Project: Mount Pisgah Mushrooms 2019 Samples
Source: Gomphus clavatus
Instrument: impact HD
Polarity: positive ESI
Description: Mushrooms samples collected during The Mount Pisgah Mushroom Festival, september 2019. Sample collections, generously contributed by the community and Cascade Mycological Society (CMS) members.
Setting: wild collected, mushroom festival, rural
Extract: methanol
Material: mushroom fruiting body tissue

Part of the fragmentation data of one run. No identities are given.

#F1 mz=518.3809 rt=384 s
(81.0389,171)
(83.0571,69)
(109.0370,92)
(113.0693,812)
(141.0675,258)
(147.0943,61)
(149.1096,273)
(163.1274,50)
(185.1132,51)
(191.0865,155)
(192.0915,52)
(219.1932,142)
(231.1208,95)
(245.1383,117)
(315.2195,1000)
(316.2225,205)
(317.2349,50)
(333.2313,201)

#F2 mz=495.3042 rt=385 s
(355.2153,684)
(356.2185,162)
(357.2242,22)
(495.3038,1000)

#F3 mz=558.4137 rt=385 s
(86.0663,1000)
(87.0695,142)
(88.0813,35)
(176.0396,21)
(315.2201,42)
(495.3060,52)
(496.3061,25)

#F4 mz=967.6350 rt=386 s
(211.1147,33)
(355.2225,41)
(439.2438,33)
(495.3032,1000)
(496.3091,296)
(497.2698,51)
(497.3230,108)
(498.3215,40)
(521.3883,35)
(599.5005,71)
(600.5021,38)
(965.6360,37)

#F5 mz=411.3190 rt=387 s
(69.0369,152)
(81.0387,98)
(83.0569,112)
(107.0574,150)
(109.0731,202)
(135.0558,105)
(163.1254,99)
(173.0757,184)
(174.0784,150)
(175.0880,140)
(191.0875,180)
(267.1607,103)
(269.1739,148)
(285.1677,168)
(287.1892,143)
(315.2239,99)
(353.2751,184)
(411.3181,1000)

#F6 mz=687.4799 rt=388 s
(277.2092,47)
(317.1956,66)
(319.2132,102)
(333.1902,59)
(337.2691,64)
(351.2011,66)
(375.2508,43)
(391.2389,85)
(393.2513,47)
(589.4821,98)
(590.4777,67)
(599.3892,76)
(600.4094,84)
(669.4668,47)
(670.4816,72)
(684.4552,103)
(685.4598,327)
(687.4833,1000)

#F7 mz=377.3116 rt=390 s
(95.0563,45)
(107.0586,81)
(129.0449,52)
(135.0930,48)
(142.0542,97)
(149.1098,104)
(157.0789,1000)
(158.0831,134)
(159.0947,595)
(160.0974,55)
(171.0964,89)
(197.1136,79)
(211.1324,52)
(249.1492,80)
(250.1536,71)
(251.1660,61)
(375.2953,132)
(377.3115,735)

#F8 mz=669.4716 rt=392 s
(301.2464,31)
(317.2011,253)
(340.1855,34)
(351.2336,29)
(354.2258,32)
(355.2300,29)
(373.2239,68)
(374.2319,70)
(410.2608,47)
(454.3298,32)
(493.3969,31)
(554.3371,31)
(575.5145,35)
(622.0366,86)
(665.4922,48)
(666.5037,585)
(667.5004,210)
(669.4735,1000)

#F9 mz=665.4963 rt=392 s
(86.0653,38)
(121.9877,21)
(179.1203,21)
(204.0612,21)
(243.1985,25)
(301.1654,21)
(317.1960,89)
(351.2086,24)
(353.2203,89)
(354.2285,36)
(373.2239,31)
(409.2499,112)
(410.2542,83)
(607.4028,25)
(622.0356,50)
(623.0234,23)
(663.4641,94)
(665.4982,1000)

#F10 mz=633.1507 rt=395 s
(107.0585,49)
(121.0792,23)
(161.1082,22)
(167.0837,24)
(179.0517,21)
(223.0473,22)
(225.0408,26)
(277.2013,22)
(286.9868,26)
(337.2587,22)
(355.0586,32)
(356.0622,38)
(357.0630,29)
(431.0987,21)
(533.3864,28)
(630.3716,21)
(631.4904,35)
(633.1511,1000)

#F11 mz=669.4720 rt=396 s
(86.0659,37)
(109.0776,38)
(149.1107,51)
(161.1080,39)
(164.9079,42)
(193.1015,40)
(232.1870,38)
(263.1112,46)
(317.2007,287)
(337.2637,43)
(373.2304,157)
(474.3709,46)
(622.0247,135)
(655.4844,51)
(666.4851,63)
(667.3918,74)
(667.4534,792)
(669.4702,1000)

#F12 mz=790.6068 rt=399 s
(184.0529,491)
(243.1978,325)
(260.2240,185)
(261.2042,408)
(266.2320,438)
(278.2357,924)
(279.2363,276)
(282.2654,167)
(296.2467,521)
(300.2766,369)
(392.3409,187)
(410.3547,182)
(560.5012,770)
(561.5062,418)
(578.5098,1000)
(579.5148,354)
(666.4178,256)
(740.5656,189)

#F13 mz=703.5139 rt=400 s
(86.0659,19)
(111.0537,6)
(121.0770,7)
(335.2068,7)
(337.2633,20)
(365.2224,9)
(367.2363,189)
(368.2377,32)
(369.2417,7)
(423.2643,54)
(424.2663,15)
(531.3731,8)
(561.4764,8)
(603.4522,12)
(604.4664,7)
(700.4858,19)
(701.4937,45)
(703.5128,1000)

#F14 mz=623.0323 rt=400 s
(290.9163,47)
(331.9451,77)
(351.9492,63)
(353.9488,46)
(393.9654,158)
(413.9685,86)
(415.9660,91)
(455.9853,104)
(457.9756,41)
(475.9879,156)
(477.9832,275)
(478.9843,45)
(540.0040,841)
(541.0054,70)
(558.0148,236)
(620.4116,79)
(620.9079,46)
(623.0324,1000)

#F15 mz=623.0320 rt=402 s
(269.9225,46)
(289.9303,53)
(331.9431,77)
(351.9490,62)
(393.9627,151)
(413.9694,117)
(415.9664,77)
(455.9851,119)
(457.9827,43)
(475.9890,157)
(477.9838,321)
(478.9819,47)
(540.0037,797)
(541.0095,84)
(558.0153,230)
(623.0331,1000)

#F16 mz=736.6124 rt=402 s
(149.1096,26)
(184.0545,34)
(236.1328,73)
(318.2379,35)
(456.3650,72)
(474.3737,383)
(475.3774,98)
(480.3660,81)
(482.3767,35)
(498.3710,102)
(499.3790,58)
(500.3928,39)
(573.4921,47)
(574.4880,246)
(575.4929,64)
(599.5084,49)
(733.5417,26)
(736.6110,1000)

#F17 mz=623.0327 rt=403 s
(289.9297,45)
(311.9409,42)
(331.9445,78)
(351.9530,47)
(353.9447,37)
(393.9641,157)
(413.9682,114)
(415.9676,110)
(455.9828,170)
(457.9780,59)
(475.9896,160)
(477.9844,316)
(478.9850,38)
(540.0032,912)
(541.0049,88)
(558.0141,248)
(623.0315,1000)

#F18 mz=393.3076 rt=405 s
(149.0002,1000)
(157.0782,120)
(195.0961,232)
(197.1132,154)
(209.1134,365)
(211.1307,114)
(213.1109,151)
(221.1164,189)
(223.1310,276)
(224.1350,116)
(227.1261,374)
(239.1275,146)
(241.1408,246)
(249.1468,322)
(251.1612,144)
(267.1603,585)
(305.2130,142)
(375.2963,157)

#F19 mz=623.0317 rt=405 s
(269.9221,45)
(289.9290,80)
(331.9405,74)
(351.9486,89)
(393.9641,131)
(395.9541,41)
(413.9699,107)
(415.9663,117)
(455.9827,117)
(457.9786,48)
(475.9895,129)
(477.9838,349)
(540.0021,838)
(541.0082,110)
(558.0157,240)
(559.0183,52)
(623.0325,1000)

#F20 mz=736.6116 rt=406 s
(109.0750,30)
(149.1098,30)
(236.1341,116)
(293.1989,30)
(456.3597,77)
(461.1974,28)
(474.3761,441)
(475.3728,131)
(481.3743,35)
(498.3757,194)
(499.3781,46)
(501.3911,39)
(573.4842,29)
(574.4921,122)
(575.4999,71)
(599.5012,56)
(733.5491,62)
(736.6121,1000)

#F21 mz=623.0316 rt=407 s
(289.1288,43)
(289.9328,52)
(331.9442,94)
(351.9488,71)
(393.9622,161)
(413.9704,142)
(415.9662,119)
(455.9837,125)
(475.9890,161)
(477.9853,255)
(478.9847,46)
(540.0039,798)
(541.0048,87)
(558.0137,267)
(623.0323,1000)

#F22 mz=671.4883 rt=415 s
(73.0156,12)
(123.0904,17)
(144.0574,17)
(181.0608,12)
(229.1253,15)
(313.2592,17)
(335.2104,271)
(336.2143,56)
(337.2134,12)
(337.2669,29)
(358.9853,13)
(359.0188,16)
(391.2405,107)
(392.2332,17)
(507.4049,12)
(531.3651,19)
(669.4799,30)
(671.4874,1000)

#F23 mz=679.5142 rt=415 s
(313.2644,48)
(359.0155,40)
(367.2363,159)
(423.2633,217)
(622.0296,37)
(676.4993,29)
(677.4576,49)
(679.5125,1000)

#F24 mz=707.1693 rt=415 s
(86.0666,41)
(269.1592,27)
(277.2003,16)
(337.2614,30)
(355.0667,23)
(367.2370,109)
(368.2403,34)
(423.2646,63)
(467.3685,48)
(468.3709,19)
(491.3745,16)
(507.4062,30)
(531.4079,24)
(613.4825,32)
(703.5151,60)
(704.5140,111)
(705.5261,470)
(707.1704,1000)

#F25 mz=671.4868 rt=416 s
(195.0767,9)
(197.0597,9)
(313.2623,11)
(319.2074,9)
(333.1912,11)
(335.1584,8)
(335.2085,182)
(336.2119,56)
(337.2611,31)
(338.2665,21)
(391.2404,71)
(392.2438,25)
(557.3837,11)
(571.3950,8)
(575.4977,9)
(669.4127,15)
(669.4756,49)
(671.4867,1000)

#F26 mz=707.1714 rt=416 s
(86.0688,84)
(277.2045,49)
(337.2632,88)
(367.2379,201)
(423.2620,77)
(424.2701,54)
(467.3693,91)
(491.3663,36)
(507.4046,48)
(531.3989,61)
(532.4049,44)
(589.4818,35)
(613.4731,85)
(614.4870,35)
(703.5241,63)
(704.5203,234)
(705.5276,1000)
(707.1710,628)

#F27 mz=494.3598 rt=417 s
(81.0370,25)
(86.0659,32)
(95.0575,22)
(184.9579,18)
(216.0857,63)
(236.1350,23)
(260.1143,55)
(274.1302,72)
(288.1477,24)
(330.1894,22)
(369.2173,46)
(370.2298,51)
(410.2617,30)
(424.2792,172)
(425.2829,20)
(476.3441,52)
(477.3544,45)
(494.3584,1000)

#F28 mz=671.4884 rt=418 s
(86.0660,22)
(165.1433,18)
(195.0792,17)
(333.1920,88)
(335.2084,176)
(336.2091,35)
(337.2625,55)
(389.2227,29)
(391.2374,109)
(393.2482,17)
(467.3645,24)
(531.3795,21)
(575.4991,21)
(668.4518,17)
(669.4716,382)
(671.4879,1000)

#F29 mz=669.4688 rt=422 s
(105.0434,77)
(120.9405,45)
(161.9918,57)
(175.0144,45)
(176.0430,85)
(284.8042,52)
(333.1907,234)
(335.2017,68)
(341.1488,51)
(341.2872,48)
(365.0974,73)
(389.2227,64)
(575.4962,79)
(622.0293,140)
(669.4697,1000)

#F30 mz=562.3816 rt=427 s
(80.9173,42)
(86.0665,1000)
(87.0704,155)
(146.8884,29)
(184.8651,34)
(282.2645,94)
(283.2709,27)
(299.2975,64)
(310.2988,147)
(327.3271,35)
(499.2766,35)
(559.3796,65)
(559.5127,321)
(560.3255,26)
(560.4215,31)
(560.5220,123)

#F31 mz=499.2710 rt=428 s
(86.0670,108)
(162.0257,31)
(171.0040,32)
(184.8674,71)
(236.1316,62)
(285.0912,32)
(497.2401,47)
(497.3803,98)
(499.2704,1000)

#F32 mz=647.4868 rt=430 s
(86.0655,25)
(184.9586,26)
(190.8823,31)
(205.0493,26)
(209.0647,23)
(313.2612,42)
(335.2069,144)
(336.2107,50)
(355.2130,20)
(357.2308,21)
(365.1021,25)
(389.2266,34)
(391.2397,98)
(392.2358,31)
(628.4927,49)
(644.4611,31)
(645.4708,133)
(647.4866,1000)

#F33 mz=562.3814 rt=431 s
(86.0664,1000)
(184.9590,65)
(203.0340,44)
(235.0354,58)
(282.2659,382)
(283.2638,46)
(291.1125,49)
(299.2907,60)
(309.3186,124)
(310.2960,521)
(327.3270,196)
(341.2003,46)
(559.3533,48)
(559.3821,85)
(559.4279,74)
(559.5135,405)
(560.3801,127)
(560.5202,396)

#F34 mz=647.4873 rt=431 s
(86.0645,42)
(107.0593,22)
(133.0752,21)
(184.8694,28)
(205.0490,31)
(223.1169,24)
(313.2627,31)
(333.1900,28)
(335.2075,234)
(336.2066,49)
(347.9712,23)
(355.2160,49)
(391.2390,136)
(392.2489,23)
(587.4925,33)
(629.4971,25)
(645.4767,254)
(647.4858,1000)

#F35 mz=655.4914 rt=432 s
(86.0657,16)
(119.0589,19)
(135.0569,16)
(146.8879,17)
(282.2672,20)
(283.0986,17)
(299.2910,18)
(301.2042,40)
(319.2125,105)
(320.2163,23)
(335.2484,19)
(337.2617,16)
(375.2416,54)
(376.2462,24)
(486.2848,15)
(653.4318,24)
(653.4836,16)
(655.4916,1000)

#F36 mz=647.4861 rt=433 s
(86.0652,152)
(123.0913,53)
(175.0389,57)
(261.2076,110)
(263.2211,49)
(279.2228,60)
(313.2576,48)
(333.1907,156)
(335.2084,179)
(335.2471,148)
(337.2648,165)
(338.2709,55)
(389.2222,91)
(391.2351,100)
(392.2498,48)
(508.3770,53)
(645.4717,823)
(647.4872,1000)

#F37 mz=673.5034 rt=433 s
(86.0677,89)
(205.0500,38)
(207.0880,37)
(243.1916,38)
(261.2060,41)
(273.2105,35)
(313.2632,49)
(333.1945,46)
(335.2076,176)
(337.2663,117)
(339.2791,54)
(391.2385,113)
(559.3947,38)
(575.4999,45)
(576.5043,87)
(670.4165,42)
(671.4841,236)
(673.5015,1000)

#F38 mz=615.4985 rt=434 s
(81.0402,55)
(86.0671,68)
(121.0758,79)
(145.0736,53)
(161.1116,66)
(173.1137,82)
(175.1251,78)
(203.1612,52)
(255.1785,49)
(261.2058,52)
(311.2504,49)
(337.2610,103)
(385.3364,48)
(523.4465,60)
(597.4887,94)
(613.3320,48)
(613.4293,57)
(615.4960,1000)

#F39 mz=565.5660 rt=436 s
(86.0661,125)
(88.0838,21)
(184.8693,23)
(184.9598,40)
(262.2389,46)
(281.2806,180)
(282.2648,784)
(283.2710,161)
(299.2908,205)
(300.2912,41)
(309.3152,121)
(310.2997,1000)
(311.3026,214)
(312.3039,44)
(327.3257,256)
(328.3282,49)
(563.3242,41)
(563.3618,28)

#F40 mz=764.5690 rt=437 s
(764.5684,1000)

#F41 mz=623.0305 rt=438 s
(86.0653,47)
(287.9357,51)
(329.9466,42)
(331.9419,88)
(391.9627,42)
(393.9619,165)
(395.9589,82)
(413.9673,75)
(415.9678,94)
(455.9807,111)
(457.9760,57)
(475.9872,139)
(477.9853,422)
(478.9789,45)
(540.0026,846)
(541.0038,90)
(558.0147,298)
(623.0325,1000)

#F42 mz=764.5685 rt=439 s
(482.3010,6)
(764.5686,1000)

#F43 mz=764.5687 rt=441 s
(482.3059,8)
(764.5688,1000)

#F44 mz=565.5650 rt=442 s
(86.0669,61)
(281.2827,224)
(282.2665,1000)
(283.2705,212)
(284.2716,31)
(299.2917,335)
(300.2951,57)
(309.3148,219)
(310.2988,994)
(311.3029,212)
(327.3248,228)
(328.3313,80)
(565.5642,102)

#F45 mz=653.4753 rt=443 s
(86.0669,382)
(176.0465,30)
(281.2792,53)
(282.2671,125)
(283.2703,40)
(299.2954,53)
(309.3163,74)
(310.2975,39)
(311.3069,41)
(317.1951,362)
(318.1968,57)
(327.3236,67)
(328.3272,46)
(337.2660,30)
(373.2270,96)
(565.5643,101)
(566.5656,71)
(653.4754,1000)

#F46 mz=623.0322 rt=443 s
(287.9294,42)
(289.9283,59)
(290.9165,41)
(310.3014,54)
(331.9440,95)
(349.9514,44)
(351.9500,57)
(393.9613,131)
(413.9699,125)
(415.9604,119)
(455.9865,70)
(475.9889,149)
(477.9836,325)
(478.9893,63)
(540.0041,822)
(541.0107,85)
(558.0150,290)
(623.0294,1000)

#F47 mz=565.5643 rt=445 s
(86.0673,108)
(176.0130,21)
(176.0449,22)
(281.2831,84)
(282.2661,967)
(283.2688,147)
(299.2931,168)
(300.2953,45)
(309.3141,171)
(310.2985,1000)
(311.3021,202)
(312.3060,30)
(327.3246,171)
(328.3260,47)
(562.3917,25)
(563.3801,33)
(565.5584,31)

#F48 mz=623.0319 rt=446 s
(282.2671,41)
(290.9132,44)
(331.9467,82)
(351.9506,63)
(393.9614,139)
(395.9628,50)
(413.9681,94)
(415.9625,95)
(455.9838,142)
(457.9818,51)
(475.9898,171)
(477.9850,267)
(540.0038,687)
(541.0142,62)
(558.0178,225)
(621.4319,37)
(623.0303,1000)

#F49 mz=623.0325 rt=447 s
(282.2629,42)
(287.9333,53)
(329.9508,48)
(331.9427,96)
(333.9415,77)
(393.9604,197)
(395.9491,43)
(413.9682,119)
(415.9656,157)
(455.9862,207)
(457.9874,46)
(475.9902,223)
(477.9823,315)
(540.0043,1000)
(541.0043,107)
(558.0122,234)
(623.0334,856)

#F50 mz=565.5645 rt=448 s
(86.0641,147)
(184.9571,49)
(281.2812,97)
(282.2658,1000)
(283.2711,251)
(284.2832,47)
(299.2934,259)
(300.3009,94)
(309.3140,158)
(310.2993,944)
(311.3018,278)
(327.3242,277)
(328.3281,69)
(365.1149,36)
(562.3978,53)
(563.3950,67)
(565.5660,87)

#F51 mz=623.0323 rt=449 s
(125.9656,55)
(269.9214,55)
(331.9429,127)
(351.9537,73)
(353.9456,69)
(393.9635,232)
(395.9647,58)
(411.9746,43)
(413.9706,165)
(415.9666,132)
(455.9823,224)
(457.9814,46)
(475.9869,245)
(477.9838,404)
(540.0035,855)
(541.0091,94)
(558.0150,314)
(623.0319,1000)

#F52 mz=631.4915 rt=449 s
(86.0669,28)
(162.0276,28)
(184.9616,62)
(319.2190,57)
(339.1825,27)
(357.0735,30)
(365.1002,34)
(375.2470,89)
(477.2918,30)
(629.3797,27)
(629.4786,60)
(629.5191,63)
(631.4921,1000)

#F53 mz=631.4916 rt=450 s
(86.0676,54)
(123.0199,23)
(137.0334,21)
(162.9736,22)
(184.9575,34)
(210.0386,20)
(211.0779,23)
(299.2560,20)
(301.2042,35)
(313.2665,42)
(319.2123,82)
(365.0962,31)
(375.2427,157)
(376.2445,51)
(395.1685,20)
(629.3645,25)
(629.4708,79)
(631.4906,1000)

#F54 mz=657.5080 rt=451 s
(86.0682,49)
(175.0410,28)
(184.8647,27)
(192.9903,27)
(233.0905,26)
(277.1679,29)
(281.1172,37)
(282.2719,42)
(299.2944,30)
(300.2933,30)
(310.3193,29)
(319.2126,103)
(365.0931,28)
(375.2401,97)
(655.3759,51)
(655.4913,264)
(655.5507,63)
(657.5077,1000)

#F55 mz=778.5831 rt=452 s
(122.0695,8)
(184.0548,10)
(342.3065,5)
(437.1931,6)
(599.5015,5)
(657.4974,6)
(776.4804,5)
(776.5426,6)
(778.5845,1000)

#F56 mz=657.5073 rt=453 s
(86.0667,51)
(105.0431,31)
(123.0572,33)
(176.0462,51)
(184.8733,35)
(249.0877,37)
(282.2648,31)
(284.8049,50)
(299.2935,35)
(319.2135,157)
(365.0962,35)
(375.2444,120)
(376.2433,37)
(654.4415,56)
(655.3813,52)
(655.4307,32)
(655.4940,378)
(657.5067,1000)

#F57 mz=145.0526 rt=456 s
(62.8966,72)
(64.8946,34)
(77.0101,43)
(101.0098,60)
(119.0251,41)
(121.9407,84)
(123.9405,50)
(128.0235,1000)
(129.0203,169)
(130.0205,30)
(131.9366,41)
(145.0533,179)

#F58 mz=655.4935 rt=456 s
(86.0663,36)
(132.9642,47)
(140.8801,36)
(184.8675,33)
(184.9609,40)
(308.2501,44)
(310.2990,68)
(317.1957,94)
(319.2100,96)
(339.2818,64)
(351.2409,39)
(369.1800,31)
(373.2287,49)
(375.2397,42)
(653.3533,41)
(653.4071,38)
(653.5410,41)
(655.4917,1000)

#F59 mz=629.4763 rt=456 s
(176.0446,37)
(184.8699,37)
(187.1393,27)
(220.0914,33)
(242.8263,34)
(282.2675,60)
(293.1982,67)
(310.2987,34)
(313.2649,52)
(317.1977,285)
(339.1773,42)
(373.2267,69)
(374.2245,45)
(595.4167,25)
(627.3404,36)
(627.5498,31)
(629.4766,1000)

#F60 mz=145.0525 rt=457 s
(62.8945,34)
(74.9919,37)
(91.0237,40)
(101.0107,61)
(103.9279,49)
(105.0211,48)
(115.0267,33)
(121.9398,142)
(128.0241,1000)
(129.0211,185)
(131.9404,48)
(145.0515,376)

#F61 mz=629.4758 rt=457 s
(133.9945,43)
(184.8696,48)
(184.9589,86)
(208.8725,44)
(218.0570,56)
(277.2014,78)
(299.2928,76)
(317.1931,254)
(318.2003,126)
(341.1940,59)
(365.0897,46)
(373.2346,65)
(613.5043,50)
(627.5052,63)
(629.4731,1000)

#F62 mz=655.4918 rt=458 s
(123.0153,58)
(124.0156,42)
(176.0426,112)
(184.9599,53)
(231.0717,52)
(255.1082,62)
(263.1194,42)
(282.2628,122)
(310.2995,79)
(317.1990,240)
(318.2024,69)
(327.3188,46)
(339.2921,42)
(373.2244,88)
(375.2379,42)
(565.5589,46)
(653.4197,134)
(655.4924,1000)

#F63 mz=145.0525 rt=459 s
(62.8975,102)
(77.0089,96)
(86.0643,43)
(98.0669,50)
(101.0098,104)
(121.9403,77)
(128.0243,1000)
(129.0196,346)
(131.9366,45)
(133.9357,43)
(145.0516,364)

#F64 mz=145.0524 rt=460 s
(62.8966,180)
(64.8938,50)
(128.0240,1000)
(129.0213,270)
(130.0159,76)
(131.9371,64)
(143.0458,35)
(145.0532,248)

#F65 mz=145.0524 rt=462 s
(86.0659,50)
(91.0255,38)
(101.0096,38)
(121.9390,85)
(123.9358,38)
(126.9762,40)
(128.0241,1000)
(129.0211,279)
(133.9336,40)
(145.0526,334)

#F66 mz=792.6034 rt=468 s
(99.0538,31)
(176.0459,73)
(184.9591,51)
(242.9226,43)
(255.0988,37)
(291.1489,30)
(607.3894,35)
(790.5583,36)
(790.6393,49)
(792.5984,1000)

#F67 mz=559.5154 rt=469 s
(86.0659,105)
(123.0140,41)
(176.0480,61)
(184.9593,57)
(192.9908,37)
(242.9209,45)
(519.2454,46)
(557.4374,162)
(559.5178,1000)

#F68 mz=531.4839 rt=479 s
(86.0686,42)
(90.9483,46)
(105.0424,61)
(133.9940,44)
(162.0267,93)
(176.0464,184)
(184.9609,84)
(191.0104,42)
(192.9859,53)
(209.0571,41)
(218.9038,38)
(255.1011,41)
(275.0670,44)
(365.0936,74)
(529.3737,54)
(529.4160,95)
(531.4816,1000)

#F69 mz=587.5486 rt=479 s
(86.0670,25)
(133.9950,40)
(161.9912,25)
(175.0163,27)
(176.0138,28)
(176.0453,41)
(184.9598,67)
(192.9918,23)
(255.1060,25)
(365.0896,36)
(459.3194,31)
(585.4576,38)
(587.5464,1000)

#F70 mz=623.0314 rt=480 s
(184.9515,56)
(289.9338,67)
(331.9425,111)
(373.9554,58)
(393.9670,112)
(395.9514,57)
(413.9653,97)
(415.9585,92)
(437.1974,55)
(455.9843,148)
(475.9858,187)
(477.9854,313)
(540.0032,747)
(558.0156,224)
(619.4440,58)
(620.4452,75)
(621.3337,61)
(623.0314,1000)

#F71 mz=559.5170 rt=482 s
(86.0671,94)
(164.9908,33)
(176.0456,59)
(184.8674,37)
(184.9593,186)
(205.0518,48)
(239.1101,38)
(341.1924,39)
(557.4376,105)
(557.4985,36)
(559.5150,1000)

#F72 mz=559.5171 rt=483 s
(86.0662,172)
(132.9626,52)
(140.0415,35)
(162.0284,76)
(164.9910,37)
(176.0455,68)
(179.0462,35)
(184.8696,55)
(184.9597,140)
(189.1407,36)
(197.0579,38)
(205.0249,40)
(210.0278,34)
(242.9204,35)
(357.1674,35)
(557.4380,92)
(557.4941,34)
(559.5176,1000)

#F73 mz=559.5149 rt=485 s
(86.0664,57)
(176.0457,151)
(184.9588,113)
(190.8851,40)
(205.0509,39)
(209.0644,41)
(237.0958,45)
(557.2908,41)
(557.3918,53)
(557.4371,120)
(559.5152,1000)

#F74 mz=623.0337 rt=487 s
(176.0451,156)
(184.9568,64)
(245.9275,61)
(289.9345,75)
(351.9508,69)
(353.9419,61)
(393.9588,152)
(413.9699,114)
(415.9633,59)
(455.9816,219)
(475.9910,125)
(477.9861,237)
(540.0034,778)
(541.0107,116)
(558.0144,361)
(559.0218,66)
(621.4076,72)
(623.0341,1000)
